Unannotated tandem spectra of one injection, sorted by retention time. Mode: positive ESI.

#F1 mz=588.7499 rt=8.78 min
81.0317   43,
117.0903   100,
175.1005   28,
175.1322   31,
184.8894   44,
186.1274   63,
215.1449   58,
216.9158   31,
228.8262   29,
244.1683   56,
244.8437   22,
247.8197   34,
255.1654   24,
262.1985   22,
267.1776   41,
287.8598   22,
322.2117   24,
386.9709   29,
429.2767   27,
437.4261   29,
458.3156   24,
550.9807   24

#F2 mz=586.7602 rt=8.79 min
81.0321   54,
117.0901   92,
118.0960   26,
139.1530   24,
157.1041   34,
175.1277   47,
184.8902   55,
186.1239   49,
215.1487   36,
233.1732   57,
244.1655   100,
263.9625   28,
267.1744   28,
313.1996   29,
342.2174   28,
505.3364   33,
524.3338   33,
583.3647   31,
583.4467   24

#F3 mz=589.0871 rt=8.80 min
81.0316   8,
99.0883   3,
117.0914   6,
157.1039   2,
158.9583   2,
175.1156   3,
175.1328   4,
186.1255   11,
195.9702   2,
215.1482   8,
233.1776   4,
244.1686   4,
247.8326   3,
267.1785   3,
273.1883   3,
282.9655   2,
291.2137   3,
313.1971   3,
352.8069   2,
545.3610   3,
587.4634   3,
587.5485   100

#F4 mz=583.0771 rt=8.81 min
81.0330   77,
87.0446   31,
117.0728   24,
117.0916   100,
135.1059   28,
157.0884   26,
175.1389   76,
184.8908   45,
186.1225   39,
191.0122   25,
195.9772   68,
215.1466   42,
263.9500   32,
266.2893   43,
273.1854   25,
311.1907   31,
323.1481   28,
337.1071   34,
378.2132   25,
535.5149   26,
545.3086   24,
581.2615   29

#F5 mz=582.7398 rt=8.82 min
81.0321   86,
83.0838   30,
87.0438   58,
99.0810   36,
117.0914   100,
118.0920   36,
135.0971   26,
146.1082   26,
175.1331   96,
184.8956   28,
186.1251   26,
215.1485   49,
233.1755   64,
244.1676   64,
258.1604   24,
263.2488   38,
263.9558   51,
281.2455   58,
302.2024   55,
303.2025   25,
494.8580   24,
563.3799   24

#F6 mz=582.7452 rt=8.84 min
81.0312   29,
87.0460   40,
117.0910   100,
140.9784   19,
184.8894   17,
186.1243   35,
195.9738   22,
213.0104   17,
215.1417   25,
216.1558   16,
247.8254   34,
262.1887   22,
263.9604   16,
267.1776   22,
302.8655   24,
320.8585   26,
331.9410   19,
357.8616   16,
362.9334   16,
379.2340   23,
580.0407   19,
580.6078   30

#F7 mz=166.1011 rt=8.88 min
83.0619   3,
84.0394   4,
107.0578   3,
108.9943   2,
124.0876   86,
125.0734   9,
125.0898   10,
140.1290   2,
148.0885   5,
166.0981   100

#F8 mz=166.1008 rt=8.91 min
81.0435   4,
82.0649   3,
124.0633   2,
124.0874   100,
125.0751   6,
125.0837   6,
148.0901   6,
149.0814   5,
150.0641   3,
150.1110   3,
166.0984   79

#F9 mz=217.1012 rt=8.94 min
80.9474   18,
82.9443   5,
88.9818   4,
90.9775   9,
148.9783   4,
169.9493   6,
217.1045   100

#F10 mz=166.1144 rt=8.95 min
84.0452   10,
85.0390   2,
107.0585   5,
124.0461   3,
124.0615   4,
124.0867   100,
125.0704   11,
125.0887   10,
136.0996   3,
138.0635   2,
138.0934   3,
148.0897   9,
149.0910   3,
150.0688   3,
150.1063   2

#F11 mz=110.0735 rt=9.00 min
82.0617   13,
97.0113   31,
106.0155   31,
110.0737   100

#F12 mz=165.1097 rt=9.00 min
84.0467   12,
106.9996   3,
107.0595   7,
122.0949   3,
123.0535   3,
123.0921   4,
124.0383   3,
124.0874   100,
124.9347   3,
125.0719   14,
126.0869   3,
132.0595   3,
147.9071   3,
148.0873   10,
149.0758   5,
165.1131   47

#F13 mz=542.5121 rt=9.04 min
80.9473   8,
95.0876   12,
161.0210   8,
167.0420   8,
190.0158   8,
191.0142   9,
197.0812   9,
233.0044   10,
233.0279   19,
235.9628   10,
252.2656   15,
253.2725   11,
254.2443   21,
270.2895   11,
286.9868   10,
335.1871   8,
341.1260   8,
409.2260   8,
453.8625   11,
493.8566   8,
524.5013   38,
542.5057   100

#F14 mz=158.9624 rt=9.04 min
90.9761   100,
101.0723   6,
114.9793   5,
117.0702   5,
135.9889   11,
142.8884   5

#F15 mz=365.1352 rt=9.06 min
90.9770   11,
92.9830   4,
108.0721   4,
121.1011   5,
140.0683   5,
151.0735   4,
158.9662   13,
160.9686   4,
163.0598   3,
184.8906   16,
212.0168   5,
213.9299   4,
217.0515   4,
219.0575   3,
226.9245   3,
226.9538   16,
227.0315   4,
229.0776   3,
233.9542   5,
345.3188   3,
363.1680   5,
365.1380   100

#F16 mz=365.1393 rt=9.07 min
90.9777   20,
137.0189   4,
152.0046   4,
158.9649   10,
163.0054   9,
163.0770   3,
170.0267   4,
184.8899   3,
185.8895   4,
198.0678   5,
226.9528   17,
227.9604   5,
233.1150   5,
252.8724   5,
266.1088   4,
298.0810   6,
305.2083   4,
307.1548   3,
347.1936   8,
363.1768   9,
363.2455   7,
365.1373   100

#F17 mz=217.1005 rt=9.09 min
80.9483   100,
82.9451   50,
90.9772   100,
108.9854   27,
117.9609   36,
125.0848   32,
135.0538   26,
151.9432   24,
160.0907   42,
175.1029   29

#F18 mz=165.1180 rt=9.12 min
81.0438   6,
83.0628   5,
84.0441   4,
107.0443   4,
108.0599   5,
124.0874   100,
125.0845   8,
148.0882   19

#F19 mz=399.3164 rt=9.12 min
101.0682   43,
105.0039   31,
107.9686   65,
148.0080   49,
158.9616   49,
160.1222   32,
161.0139   40,
162.0293   51,
169.0453   55,
184.8891   100,
190.9053   61,
197.1197   40,
211.0488   48,
218.0240   37,
226.9467   33,
232.0473   41,
234.9753   32,
284.2968   37,
295.1237   35,
305.8095   47,
341.0632   49,
397.3000   93

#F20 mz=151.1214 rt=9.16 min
82.9471   14,
91.0526   7,
109.0745   9,
110.0724   20,
111.0787   11,
133.0749   9,
134.0648   13,
149.0727   19,
151.1234   100

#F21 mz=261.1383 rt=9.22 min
90.9763   100,
91.9818   27,
126.0267   80,
127.0358   43,
136.0535   30,
138.0957   27,
144.0828   30,
146.0769   27,
158.9595   30,
161.0830   30,
176.8602   36,
177.1149   27,
197.0978   26,
204.1129   26,
205.1703   30,
215.9981   29,
245.1428   41

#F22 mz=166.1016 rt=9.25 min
83.0610   2,
84.0460   4,
85.0373   2,
107.0579   4,
123.0931   2,
124.0873   89,
125.0688   6,
125.0866   13,
149.0785   4,
166.0983   100

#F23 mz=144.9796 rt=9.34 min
121.9665   100,
122.9682   4,
123.9682   4,
131.9610   11,
144.9825   29

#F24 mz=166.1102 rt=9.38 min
106.0633   2,
123.0872   7,
124.0870   100,
125.0779   12,
148.0865   13,
150.0690   3

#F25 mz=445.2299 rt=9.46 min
95.0461   8,
111.0825   7,
123.0455   8,
125.1369   7,
149.0577   8,
156.0775   7,
221.0788   7,
226.9464   13,
312.8299   10,
317.0712   7,
326.9163   9,
331.9434   12,
341.1587   9,
344.1579   7,
371.8835   9,
389.1705   15,
399.1191   10,
399.2411   9,
442.2623   8,
443.1877   9,
443.2124   13,
443.3387   100

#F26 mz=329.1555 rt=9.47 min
85.0998   7,
87.0414   10,
90.9786   25,
97.1037   9,
105.0318   8,
119.0909   11,
125.0763   8,
137.0971   11,
149.0613   13,
158.9634   20,
179.0457   7,
200.1506   7,
204.9855   7,
207.1210   7,
240.0909   10,
259.0083   9,
265.2457   9,
271.1773   8,
285.1546   7,
327.1418   9,
327.1833   11,
329.1572   100

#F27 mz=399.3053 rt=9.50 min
124.0933   6,
138.0366   8,
138.0650   5,
176.0831   5,
184.8940   6,
193.1573   5,
209.0731   5,
211.0899   5,
226.9510   6,
237.0662   8,
237.1173   5,
267.1183   7,
296.1212   5,
297.1679   5,
309.1280   4,
313.1186   5,
353.2738   6,
360.9883   5,
374.9560   7,
397.1846   9,
397.2912   15,
399.3074   100

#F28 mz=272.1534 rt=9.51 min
87.9788   6,
102.1249   7,
134.1086   6,
142.9395   5,
148.0891   5,
149.0676   6,
167.1045   5,
179.1094   5,
189.1036   5,
191.1186   5,
203.0483   7,
212.2406   7,
214.1086   5,
228.1366   4,
229.1867   5,
230.1379   47,
231.1244   19,
232.1286   6,
243.1496   5,
270.2807   9,
270.3164   14,
272.1515   100

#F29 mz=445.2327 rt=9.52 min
90.9776   10,
95.0861   5,
100.1134   7,
132.9657   5,
177.0932   7,
183.0687   5,
209.1088   5,
220.1050   6,
233.0970   6,
265.9695   6,
274.0803   5,
315.1535   5,
343.7136   7,
376.9819   5,
389.1666   8,
399.2525   10,
402.1261   5,
411.1046   5,
442.1877   7,
443.0367   6,
443.2224   11,
443.3376   100

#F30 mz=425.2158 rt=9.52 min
90.9736   25,
115.0799   16,
123.0392   15,
133.0872   16,
148.0127   15,
155.0570   15,
164.0832   16,
181.0865   17,
190.9025   24,
192.0782   16,
198.9863   17,
209.0833   17,
209.1153   25,
221.0761   16,
251.1209   14,
281.1045   20,
303.1649   20,
358.9547   15,
363.1525   15,
423.1999   42,
423.2325   48,
425.2219   100

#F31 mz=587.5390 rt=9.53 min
90.9753   33,
101.0728   56,
140.9792   36,
226.9525   34,
238.0960   35,
255.1375   37,
263.9522   46,
271.1071   38,
295.9557   38,
331.9440   35,
344.2375   33,
353.0403   35,
377.2795   34,
426.9005   33,
459.1934   34,
584.0733   100,
584.2793   46,
584.3936   66,
584.7409   67,
585.0537   87,
585.2250   33,
585.4145   62

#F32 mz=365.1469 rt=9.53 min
90.9766   53,
92.9831   13,
105.0027   13,
107.9689   15,
148.0124   15,
152.0098   18,
158.9622   74,
162.9966   29,
163.1017   20,
169.0325   14,
184.8872   36,
187.1188   25,
208.9751   15,
226.9520   100,
230.9906   19,
252.8773   16,
253.8701   14,
303.1897   17,
331.2855   15,
346.1842   15,
363.1785   31,
363.2058   18

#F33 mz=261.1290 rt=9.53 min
90.9763   21,
123.0828   7,
126.0273   25,
129.9955   9,
130.0705   5,
131.0657   5,
149.0597   8,
158.9747   9,
162.1074   5,
167.0538   5,
181.0028   9,
189.0916   5,
190.0237   5,
191.0275   10,
202.1470   8,
205.1255   5,
217.1088   5,
220.1368   4,
232.1177   7,
261.1322   100

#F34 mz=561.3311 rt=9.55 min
99.0491   6,
158.9659   11,
175.9534   6,
203.0554   7,
276.0020   8,
295.1937   6,
298.1382   7,
310.3091   11,
326.8801   10,
336.1901   6,
377.0039   6,
390.9883   7,
408.0941   8,
443.4260   6,
457.2813   8,
469.2931   6,
515.3259   13,
516.3386   6,
559.1553   7,
559.3796   75,
559.5173   86,
561.3231   100

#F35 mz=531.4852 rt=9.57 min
90.9779   5,
104.0082   2,
130.0994   1,
158.9661   3,
170.0282   2,
171.0332   2,
184.8826   2,
201.0497   1,
226.9519   15,
242.8501   1,
263.9608   2,
273.0684   2,
331.9446   3,
338.9098   2,
436.9401   4,
456.9369   2,
528.4844   2,
528.5278   2,
529.2648   2,
529.3859   2,
529.4194   2,
531.4862   100

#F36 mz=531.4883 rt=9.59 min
90.9768   5,
126.0267   1,
158.9646   2,
171.1178   1,
172.9883   1,
190.0264   1,
206.0960   1,
226.9489   14,
249.8795   1,
255.0548   1,
255.1227   1,
259.0043   1,
331.9326   1,
352.8091   1,
362.9151   1,
365.0081   1,
436.9341   2,
465.1214   1,
502.2841   1,
503.5435   2,
529.4258   1,
531.4863   100

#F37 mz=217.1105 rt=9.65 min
80.9486   100,
82.9431   10,
90.9503   15,
90.9769   33,
148.1001   9,
157.0252   11,
161.0986   13,
173.1041   13,
174.0750   13,
176.0794   11

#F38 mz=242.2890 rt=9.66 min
85.1021   72,
107.9638   100,
137.0511   22,
172.9781   24,
173.0248   19,
174.0143   24,
195.9770   41,
199.0564   33,
227.1091   22

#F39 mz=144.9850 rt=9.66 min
85.0391   3,
121.9662   100,
122.9676   2,
123.9654   9,
131.9627   11,
144.9826   39

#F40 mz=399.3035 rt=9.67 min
180.9491   5,
181.0844   5,
190.1139   4,
199.0761   6,
219.1337   5,
227.2519   5,
229.0210   4,
230.0150   8,
233.0327   4,
237.0244   4,
266.2799   4,
267.1900   5,
269.1394   4,
270.9740   4,
283.2604   8,
294.9416   4,
296.0524   5,
311.2841   5,
327.1953   5,
397.1683   7,
397.3173   8,
399.3078   100

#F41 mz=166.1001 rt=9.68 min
81.0446   2,
83.0598   2,
84.0439   7,
107.0594   4,
122.0847   2,
124.0873   68,
125.0844   7,
138.0632   1,
148.0870   12,
149.0640   2,
149.0836   2,
150.0638   2,
166.0985   100

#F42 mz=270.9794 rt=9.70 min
107.0616   23,
133.1040   16,
135.0056   21,
148.0925   40,
168.0422   23,
172.0954   18,
175.1456   17,
187.1186   19,
190.0901   16,
204.1215   14,
228.0681   14,
230.1400   100,
231.1283   15,
253.1830   23,
254.1825   18,
255.1386   14

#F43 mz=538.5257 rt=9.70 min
158.9684   11,
170.9616   9,
190.0170   16,
191.0061   15,
200.9545   31,
232.1188   9,
252.2787   12,
263.9655   9,
264.2683   89,
265.2741   30,
282.2332   12,
282.2831   30,
319.1504   13,
325.0029   11,
337.1133   13,
344.0268   9,
401.1949   11,
445.2801   9,
490.5064   10,
520.5116   100,
521.5145   31,
536.6127   10

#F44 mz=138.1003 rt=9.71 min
98.0719   4,
138.1040   100

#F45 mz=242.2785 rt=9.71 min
120.0605   34,
170.0384   36,
175.0406   31,
175.0919   44,
176.0229   43,
177.0176   31,
187.0660   54,
195.9683   100,
202.9986   34,
225.0636   52,
226.1485   33

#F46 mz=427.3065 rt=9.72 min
82.9483   10,
90.9782   33,
139.0244   8,
147.0118   8,
180.1372   8,
181.0408   12,
181.0844   9,
200.1452   8,
223.1006   12,
226.9578   44,
233.0213   14,
253.1348   10,
253.1761   9,
291.9259   8,
295.1449   8,
296.1123   9,
375.1965   8,
416.8903   8,
425.1685   20,
425.2187   30,
425.2656   8,
427.3016   100

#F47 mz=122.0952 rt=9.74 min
83.0607   9,
95.0417   12,
107.0713   13,
122.0968   100

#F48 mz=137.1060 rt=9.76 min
119.0569   12,
137.1074   100

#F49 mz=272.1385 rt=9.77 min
120.9871   26,
135.0033   68,
136.9623   19,
148.0886   26,
149.0691   21,
149.0970   18,
156.7997   44,
202.1161   17,
204.9906   34,
211.0992   23,
216.1134   17,
225.0114   26,
226.8851   18,
230.1416   97,
231.0731   32,
231.1439   37,
232.1174   36,
248.0500   30,
270.2822   100

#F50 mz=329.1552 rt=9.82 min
80.9469   8,
90.9762   37,
95.0496   8,
123.0413   11,
137.0553   10,
149.0600   9,
158.9660   17,
162.9183   6,
165.1163   6,
172.9936   6,
179.0687   6,
190.9694   6,
191.0115   6,
195.9698   11,
207.1300   10,
241.1347   7,
283.1508   12,
284.1497   7,
286.9994   6,
327.1855   9,
327.2444   6,
329.1561   100

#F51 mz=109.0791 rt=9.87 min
108.0582   3,
108.0809   11,
109.0772   100

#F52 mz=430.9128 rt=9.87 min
87.9821   6,
90.9780   18,
101.0623   4,
156.9505   5,
158.9649   32,
159.0423   5,
173.0641   4,
183.0583   4,
191.0195   6,
191.1037   5,
218.8744   6,
226.9525   100,
230.9794   4,
258.0115   4,
279.0581   5,
362.9256   6,
388.2724   4,
428.3020   16,
429.1916   5,
429.2392   8,
429.2792   22,
429.3090   16

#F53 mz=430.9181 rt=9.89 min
90.9779   19,
133.0856   6,
148.9283   4,
158.9635   25,
170.9812   4,
191.0128   6,
203.0922   7,
221.1014   5,
226.9512   100,
227.9527   10,
232.0636   4,
258.9838   5,
295.8921   7,
296.9910   5,
319.1479   5,
362.9249   4,
365.1614   5,
365.1975   5,
398.3158   5,
428.3094   18,
429.0574   6,
429.2882   47

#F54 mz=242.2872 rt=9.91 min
85.0999   4,
90.9738   4,
99.1180   9,
107.9632   3,
152.9604   3,
156.9765   6,
158.9546   6,
160.0921   6,
162.1051   6,
166.9782   6,
172.9834   8,
173.9814   4,
185.1002   4,
195.9511   5,
195.9749   8,
203.1254   4,
213.9806   6,
214.0759   3,
242.2840   100

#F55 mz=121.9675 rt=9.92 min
82.0632   5,
83.0638   11,
94.0424   8,
121.9662   100

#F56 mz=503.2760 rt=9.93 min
152.0576   40,
167.0198   27,
186.9951   30,
230.9798   25,
233.0259   25,
239.0872   37,
252.1317   30,
255.0928   35,
267.0582   38,
283.2598   23,
302.8625   23,
316.0368   26,
324.9007   36,
333.0036   32,
415.2166   25,
440.2063   25,
445.0249   25,
451.2971   30,
458.2862   42,
500.2422   23,
501.3326   100,
501.3905   33

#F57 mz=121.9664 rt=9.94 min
79.0567   17,
95.0613   15,
106.0641   12,
107.0614   9,
121.9653   100

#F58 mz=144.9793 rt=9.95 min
121.9661   100,
123.9635   5,
131.9621   11

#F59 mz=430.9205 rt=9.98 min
90.9756   21,
137.0616   5,
158.9364   4,
158.9622   11,
159.9666   5,
184.9828   4,
191.0292   4,
216.9211   4,
222.0945   5,
226.9029   4,
226.9512   100,
240.9629   4,
271.0589   5,
294.9371   6,
295.1200   4,
324.9212   4,
384.9430   4,
428.2292   5,
428.3045   12,
428.3423   5,
429.2357   6,
429.2908   36

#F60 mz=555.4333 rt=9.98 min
87.0464   18,
101.0712   8,
190.0231   9,
203.1272   13,
216.9221   8,
226.9499   8,
233.0249   11,
258.0173   10,
273.1901   23,
277.1523   8,
295.1115   8,
317.2489   8,
325.2103   8,
419.0037   8,
419.1377   8,
421.8681   8,
494.4319   10,
552.4150   8,
553.2776   9,
553.3494   45,
553.8459   32,
555.4363   100

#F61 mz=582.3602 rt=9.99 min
195.9666   18,
200.1220   22,
226.9457   9,
234.0276   9,
242.2663   9,
263.9650   12,
264.2747   11,
271.2868   9,
278.0293   10,
287.1802   9,
295.8983   20,
331.9289   9,
333.1640   9,
353.1994   8,
377.0103   13,
378.9136   10,
398.9199   9,
467.9122   24,
511.1994   10,
515.3074   8,
579.4124   11,
582.3658   100

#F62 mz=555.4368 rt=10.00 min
101.0723   6,
158.9657   8,
174.0170   6,
206.1507   8,
216.9237   6,
218.9229   13,
235.9610   5,
239.1741   6,
264.1747   6,
273.1813   22,
293.9640   7,
327.2263   26,
328.2298   9,
353.0669   5,
420.8828   6,
524.3239   6,
553.2349   8,
553.2712   6,
553.3471   41,
553.4885   5,
553.8552   41,
555.4373   100

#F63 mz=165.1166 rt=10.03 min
81.0434   6,
107.0654   7,
123.0518   5,
123.0925   6,
124.0875   100,
124.1379   3,
125.0738   14,
147.0945   7,
148.0871   32,
149.0840   7,
165.1128   60

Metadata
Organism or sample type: Homo sapiens
Acquired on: impact
Preparation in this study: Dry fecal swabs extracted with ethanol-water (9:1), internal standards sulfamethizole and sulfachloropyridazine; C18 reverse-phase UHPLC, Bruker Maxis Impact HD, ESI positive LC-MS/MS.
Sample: material: feces; time: day 24; method: C18 reverse phase, ESI positive, Maxis Impact HD; extract: ethanol-water (9:1); clinical group: healthy
Title: Malawi Legume Study
Repository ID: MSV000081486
